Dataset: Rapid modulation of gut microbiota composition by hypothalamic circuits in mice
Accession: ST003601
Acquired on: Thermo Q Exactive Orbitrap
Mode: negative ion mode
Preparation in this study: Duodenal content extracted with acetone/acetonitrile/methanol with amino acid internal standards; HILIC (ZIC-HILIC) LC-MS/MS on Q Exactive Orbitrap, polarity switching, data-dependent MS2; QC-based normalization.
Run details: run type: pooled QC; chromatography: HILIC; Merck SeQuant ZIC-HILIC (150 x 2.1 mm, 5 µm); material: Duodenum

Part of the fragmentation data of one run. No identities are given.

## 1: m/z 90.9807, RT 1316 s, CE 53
over 33%	51.1911	65.9200	68.6832	79.5592	80.9445

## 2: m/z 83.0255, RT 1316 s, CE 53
over 33%	83.0254
8 to 33%	52.0818	57.2439	65.5781

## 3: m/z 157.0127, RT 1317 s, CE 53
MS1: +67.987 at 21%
over 33%	89.0251
8 to 33%	88.0915	91.9898	141.9810

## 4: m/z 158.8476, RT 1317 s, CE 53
over 33%	60.0787	61.9882	68.0745	68.9960	158.8479

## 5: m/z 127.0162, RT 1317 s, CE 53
over 33%	82.9465
up to 8%	64.9944	124.9116

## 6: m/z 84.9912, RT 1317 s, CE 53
over 33%	84.9914
8 to 33%	50.4450	54.2159	61.1999	67.5231	73.0709

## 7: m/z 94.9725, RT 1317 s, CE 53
over 33%	73.9559	74.7004	80.3974	91.9906

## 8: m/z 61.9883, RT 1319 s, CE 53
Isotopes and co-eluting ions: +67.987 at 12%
over 33%	61.9884

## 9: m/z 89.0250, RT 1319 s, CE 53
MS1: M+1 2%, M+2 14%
over 33%	89.0252
up to 8%	71.0140	87.0095	87.0223

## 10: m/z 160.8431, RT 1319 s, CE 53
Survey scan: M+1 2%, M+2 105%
over 33%	160.8434
up to 8%	91.9925	102.9744

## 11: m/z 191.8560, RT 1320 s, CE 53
over 33%	61.9883	145.8634
8 to 33%	163.8742
up to 8%	91.9899

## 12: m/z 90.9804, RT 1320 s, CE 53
over 33%	50.1619	69.6736	77.8138

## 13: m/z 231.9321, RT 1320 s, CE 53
over 33%	61.9883
8 to 33%	91.9909	97.9281	99.9268	126.8595	155.9226	168.0349

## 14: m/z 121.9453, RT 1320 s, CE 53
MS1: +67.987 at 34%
over 33%	61.9883	94.0308
8 to 33%	66.0349	91.9920

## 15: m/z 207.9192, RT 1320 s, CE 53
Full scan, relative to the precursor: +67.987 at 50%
over 33%	61.9884
8 to 33%	54.4132	55.5829	80.5002	91.9934	133.3387	138.3926

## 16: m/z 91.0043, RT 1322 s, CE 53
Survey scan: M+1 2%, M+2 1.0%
over 33%	50.8002	52.2343	54.5351	54.7884	61.2602	63.7103	75.0414	86.6857

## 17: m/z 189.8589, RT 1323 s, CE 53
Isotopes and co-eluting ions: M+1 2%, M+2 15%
over 33%	61.9883	143.8665	161.8771
up to 8%	189.8590

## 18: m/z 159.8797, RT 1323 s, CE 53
over 33%	61.9884	141.8697	159.8804
up to 8%	57.6058	58.4364	66.5261	113.2330	127.4071

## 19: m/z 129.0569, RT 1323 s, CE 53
over 33%	84.9437
8 to 33%	91.9901
up to 8%	50.0210	116.9976	120.0064

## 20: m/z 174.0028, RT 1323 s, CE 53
over 33%	61.9884
8 to 33%	92.1263
up to 8%	58.7680	115.8702

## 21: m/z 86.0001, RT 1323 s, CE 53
over 33%	86.0001

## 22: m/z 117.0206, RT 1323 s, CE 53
over 33%	51.9695	73.0297	79.0017	91.9887	99.9268
8 to 33%	54.0569

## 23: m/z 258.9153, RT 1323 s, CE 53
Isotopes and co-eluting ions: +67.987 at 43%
over 33%	61.9883	65.9287	87.9264	91.9896	97.9980	102.9501
8 to 33%	81.9782

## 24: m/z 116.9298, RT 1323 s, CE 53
over 33%	73.0297	91.9922	99.0098	99.9269	116.9300

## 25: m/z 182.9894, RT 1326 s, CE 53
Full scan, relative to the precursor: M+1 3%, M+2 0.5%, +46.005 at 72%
over 33%	68.9958
8 to 33%	112.9871

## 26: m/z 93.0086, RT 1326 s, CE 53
over 33%	53.6999	61.8634	67.3366	91.1963	93.0105

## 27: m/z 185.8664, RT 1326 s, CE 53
over 33%	61.9883	139.8744
8 to 33%	57.9755	157.8845

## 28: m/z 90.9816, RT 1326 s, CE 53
over 33%	52.4198	67.3146	80.8850	86.6878	86.9083

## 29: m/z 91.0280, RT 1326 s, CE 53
over 33%	50.6881	54.2856	62.8798	63.2728	67.6564	72.1988

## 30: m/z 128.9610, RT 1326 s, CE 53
over 33%	84.9438
up to 8%	57.0951	59.6165	106.3265
